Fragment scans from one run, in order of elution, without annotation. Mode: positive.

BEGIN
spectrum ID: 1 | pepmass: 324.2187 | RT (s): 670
m/z	Abund
324.2140	999
307.2618	290
307.1987	463
306.2113	405
289.2480	56
289.2124	337
289.2000	807
279.1062	497
279.0888	221
278.2073	110
271.1709	163
249.1855	104
237.0861	305
231.1713	50
229.1458	50
201.0450	562
195.0377	185
151.1160	163
130.1611	189
117.0898	107
116.9730	179
115.0770	663
113.0605	70
104.9900	102
101.0955	133
101.0636	33
97.0681	65
87.0478	262
59.0534	216
END

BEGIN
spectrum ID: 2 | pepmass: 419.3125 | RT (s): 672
m/z	Abund
293.1754	403
275.1672	65
275.1542	174
195.0332	530
172.1272	103
167.0319	203
149.0227	999
127.1500	148
85.1017	262
71.0991	88
71.0887	43
57.0753	59
END

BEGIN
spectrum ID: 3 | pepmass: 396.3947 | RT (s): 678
m/z	Abund
396.3920	329
379.3100	99
379.2455	298
379.2061	252
378.1902	113
361.2535	77
360.1925	82
343.2308	221
297.2312	67
261.1480	66
250.1934	48
149.0247	525
119.0709	46
115.0770	40
101.0586	133
59.0631	999
END

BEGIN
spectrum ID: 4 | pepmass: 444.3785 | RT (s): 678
m/z	Abund
444.3813	999
427.3771	81
427.3574	50
427.3215	164
427.3007	151
427.2364	45
384.2339	43
384.2180	48
384.2097	48
384.0928	86
363.3174	56
323.1923	53
315.1753	78
250.1772	114
233.1951	34
217.0086	43
185.1171	56
165.0952	28
118.0785	24
89.0589	35
59.0626	455
END

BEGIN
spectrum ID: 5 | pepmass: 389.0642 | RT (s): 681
m/z	Abund
389.0656	71
371.0543	213
195.0364	999
116.9688	262
END

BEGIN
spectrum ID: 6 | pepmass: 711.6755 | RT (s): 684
m/z	Abund
711.6790	999
694.5771	44
694.4608	233
693.6475	50
693.4636	19
676.6325	74
676.4401	316
658.4340	80
651.3260	37
640.4227	66
622.3738	18
517.4189	22
469.5598	16
438.3709	20
413.2636	19
411.0393	63
406.2316	29
369.3487	55
327.2414	17
237.0866	72
217.0201	67
195.0353	60
59.0631	286
END

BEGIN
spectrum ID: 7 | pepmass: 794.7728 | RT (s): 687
m/z	Abund
777.7521	999
776.7720	55
735.4858	45
699.2530	48
611.4835	45
569.6022	65
563.5076	68
551.4901	53
549.4905	283
537.4879	112
535.4735	290
523.4686	613
521.4563	420
509.4625	83
507.4350	41
499.5189	54
497.5076	56
495.4524	47
495.4346	50
475.5202	109
447.4918	211
369.3453	46
184.0745	227
END

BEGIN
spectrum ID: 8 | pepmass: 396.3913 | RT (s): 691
m/z	Abund
396.3936	455
379.2531	290
379.2119	388
378.1883	115
361.2686	42
361.2395	76
351.2408	102
343.2256	76
336.1826	72
336.0597	52
325.2227	150
295.1924	58
261.1493	79
250.1896	61
249.0751	145
232.9893	65
217.1454	42
195.0381	44
149.0240	659
113.1327	42
101.0608	259
71.0880	45
59.0630	999
57.0717	55
END

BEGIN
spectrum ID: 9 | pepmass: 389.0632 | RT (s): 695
m/z	Abund
389.0649	70
371.0541	191
195.0363	999
134.9790	42
116.9686	277
END

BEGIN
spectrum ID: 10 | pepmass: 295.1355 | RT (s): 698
m/z	Abund
295.1367	49
237.0835	999
195.0361	942
134.9780	60
116.9684	473
END

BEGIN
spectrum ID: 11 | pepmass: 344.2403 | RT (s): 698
m/z	Abund
344.2423	111
327.1977	84
327.0772	999
327.0073	46
326.2339	145
308.2245	41
233.0346	62
215.0239	80
153.0687	45
END

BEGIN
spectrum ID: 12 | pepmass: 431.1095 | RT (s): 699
m/z	Abund
431.1112	94
237.0830	999
195.0362	660
116.9683	157
END

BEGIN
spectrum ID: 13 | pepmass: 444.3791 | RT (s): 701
m/z	Abund
444.3794	999
427.3833	189
427.3696	119
427.3101	332
427.2746	42
426.3715	28
426.2762	28
409.3503	68
399.2448	47
384.2321	50
384.2103	100
384.1822	93
384.1417	66
367.3182	26
364.3300	32
362.1926	116
359.2163	45
359.1601	26
347.3121	123
315.2561	36
315.1810	165
250.2171	21
250.1779	241
250.1432	21
233.1932	98
227.1999	31
217.0189	65
195.0396	57
185.1155	41
177.1150	23
165.0876	35
149.0252	25
139.1066	24
133.0841	86
116.9683	29
59.0626	464
END

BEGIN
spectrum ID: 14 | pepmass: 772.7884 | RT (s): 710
m/z	Abund
772.7886	999
755.7607	876
643.6342	37
571.6132	48
492.5468	60
475.5228	435
298.2726	38
279.2325	42
184.0733	50
END

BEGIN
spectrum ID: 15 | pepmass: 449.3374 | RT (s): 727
m/z	Abund
449.3437	999
432.3082	59
414.3020	61
389.0195	50
373.0691	24
369.2991	78
361.0279	36
344.9979	58
255.1821	68
255.1225	25
255.1058	28
255.0648	68
254.9745	93
254.0921	35
253.0882	37
238.9981	87
232.9895	58
217.0202	37
197.0420	53
196.0396	48
195.0360	340
116.9675	34
59.0630	543
END

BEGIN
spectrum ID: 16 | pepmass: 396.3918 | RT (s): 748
m/z	Abund
396.3937	410
379.3054	41
379.2483	379
379.2140	262
378.1923	134
361.2379	70
351.2361	71
343.2331	72
338.1988	47
336.1801	45
325.2224	118
277.0303	41
261.1483	88
250.1885	63
249.0775	75
195.0370	50
149.0237	696
113.1339	50
101.0602	287
71.0865	44
59.0632	999
END

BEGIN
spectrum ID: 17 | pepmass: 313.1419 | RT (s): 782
m/z	Abund
296.2114	46
296.1943	86
269.0403	172
255.1652	45
237.1570	44
226.9884	80
225.1145	96
217.0150	52
205.0865	234
149.0225	999
144.9876	43
105.0298	145
91.0550	811
59.0631	70
END

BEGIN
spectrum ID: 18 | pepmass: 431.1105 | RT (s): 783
m/z	Abund
431.1092	82
237.0824	999
195.0356	658
116.9680	150
END

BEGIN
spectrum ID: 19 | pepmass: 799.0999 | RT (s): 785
m/z	Abund
799.1031	159
605.0749	284
411.0466	999
217.0181	554
END

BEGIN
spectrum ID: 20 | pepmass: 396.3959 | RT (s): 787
m/z	Abund
396.3933	445
379.3148	44
379.2526	415
379.2148	424
378.2589	44
378.1896	74
361.2737	41
361.2405	45
361.1981	59
355.1299	40
355.0182	45
351.2407	78
343.2294	101
325.2203	165
307.2113	54
277.0237	46
268.1930	62
261.1471	96
250.1870	68
249.0716	109
217.1362	51
149.0231	825
113.1339	81
101.0602	320
87.0450	49
71.0874	47
59.0629	999
END

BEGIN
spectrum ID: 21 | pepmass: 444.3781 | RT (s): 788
m/z	Abund
444.3767	999
427.4003	42
427.3749	236
427.3105	350
427.2642	51
427.1554	34
409.3594	33
409.2268	33
409.1812	33
406.2252	41
399.2394	82
391.2192	57
384.2522	32
384.2142	248
384.1760	48
384.0282	40
382.1625	32
362.2160	35
362.1935	93
359.1850	35
347.3119	168
340.0381	68
340.0108	98
323.2495	81
315.1799	232
297.2384	77
250.1794	326
250.0788	48
250.0602	45
217.0170	90
185.1198	36
165.0963	31
156.9577	46
98.9812	37
89.0586	35
59.0630	531
END

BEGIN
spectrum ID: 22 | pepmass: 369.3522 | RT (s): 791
m/z	Abund
369.3513	999
352.3156	47
352.2950	29
352.2390	174
352.1992	41
324.3259	729
311.0027	39
310.9787	72
309.0089	326
291.9774	30
286.9453	56
267.9825	64
206.8903	36
195.0334	48
175.1446	37
161.1313	76
147.1175	40
135.1158	37
133.0987	31
119.0862	31
102.0644	38
101.0594	62
95.0845	34
59.0625	58
END

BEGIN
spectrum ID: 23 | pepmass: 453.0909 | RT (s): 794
m/z	Abund
453.0923	286
259.0649	999
217.0182	304
END

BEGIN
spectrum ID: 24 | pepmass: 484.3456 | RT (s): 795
m/z	Abund
484.3467	999
467.4321	27
467.3594	66
467.3165	491
466.2864	26
446.1463	32
426.2497	25
426.1157	57
424.1812	120
424.1614	51
424.0090	32
423.9451	47
423.9218	25
422.1930	63
422.1731	38
402.1930	31
388.1934	42
363.9016	23
358.1576	23
341.9531	34
323.2331	22
290.1383	24
275.1873	25
266.0068	20
233.1704	23
217.1492	56
217.1368	34
217.0159	32
195.0281	30
175.1330	35
159.1039	46
101.0613	228
END

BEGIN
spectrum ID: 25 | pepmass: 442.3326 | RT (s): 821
m/z	Abund
442.3345	999
425.3088	706
384.2359	110
382.1837	83
360.3245	38
357.1439	53
291.2189	38
251.1853	30
233.1746	58
175.1337	109
117.0909	93
59.0515	84
END

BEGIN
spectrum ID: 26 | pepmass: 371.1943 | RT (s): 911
m/z	Abund
371.1985	263
353.0481	50
329.0050	274
310.9926	324
268.9488	108
195.0352	999
184.8537	41
134.9789	42
116.9679	415
59.0632	204
END

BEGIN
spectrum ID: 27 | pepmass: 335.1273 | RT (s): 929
m/z	Abund
335.1268	999
318.2284	92
317.2165	45
300.2139	70
300.1505	13
299.2037	39
286.9565	21
282.2034	121
276.9672	27
274.9685	8
274.9486	13
256.9629	20
232.9851	8
224.1678	11
217.0211	7
189.1635	24
156.8523	9
149.0216	9
133.0996	12
109.0989	8
98.9751	8
76.0429	13
59.0630	28
END

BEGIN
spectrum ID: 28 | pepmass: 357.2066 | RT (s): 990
m/z	Abund
357.2044	999
340.3550	367
340.2009	36
338.9604	31
315.9738	15
311.1909	25
296.9487	49
284.9636	36
279.9358	28
275.0390	58
274.9695	19
269.0748	55
253.1411	18
238.9974	52
237.0100	20
236.9781	20
227.0232	42
217.0182	71
195.0371	20
184.9769	17
105.0298	23
59.0614	40
END

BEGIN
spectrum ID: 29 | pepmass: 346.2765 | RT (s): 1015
m/z	Abund
329.2338	64
329.2063	127
329.0838	313
329.0048	360
328.2559	667
328.1202	42
311.2463	62
310.2369	510
286.2198	999
252.9949	56
235.2054	103
195.0396	49
174.9924	77
117.0731	145
98.9845	172
76.0403	69
75.0273	200
59.0629	173
END

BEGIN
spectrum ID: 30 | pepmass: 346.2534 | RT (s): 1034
m/z	Abund
346.2579	804
329.2078	49
329.0856	355
329.0074	380
328.2458	550
328.1127	61
311.2279	60
310.2369	446
304.2314	59
286.2200	999
252.9998	134
250.9956	53
242.2301	63
235.2086	78
217.1936	104
181.0144	45
176.9866	72
174.9943	85
117.0741	157
98.9841	188
95.0856	59
75.0281	167
59.0634	169
END

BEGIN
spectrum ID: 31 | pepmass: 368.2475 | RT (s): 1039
m/z	Abund
351.2358	999
351.1964	72
333.2808	106
333.2046	78
307.9783	234
293.2289	66
195.0345	45
159.1022	43
149.0233	50
101.0608	501
87.0467	56
59.0619	41
59.0514	41
END

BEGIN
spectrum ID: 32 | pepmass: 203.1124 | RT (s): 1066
m/z	Abund
203.1115	136
162.0028	54
161.9679	514
161.0664	206
161.0291	52
143.0548	487
143.0195	255
130.9628	73
120.9657	98
120.9418	78
119.0190	113
111.0048	111
102.9557	190
101.9533	50
101.0088	999
82.9989	793
61.9302	98
END

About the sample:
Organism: Homo sapiens
Treatment: before aromatase inhibitor therapy
Clinical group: stopped therapy within 6 months due to arthralgia
Material: serum
Method: positive mode
Time: baseline
Dataset: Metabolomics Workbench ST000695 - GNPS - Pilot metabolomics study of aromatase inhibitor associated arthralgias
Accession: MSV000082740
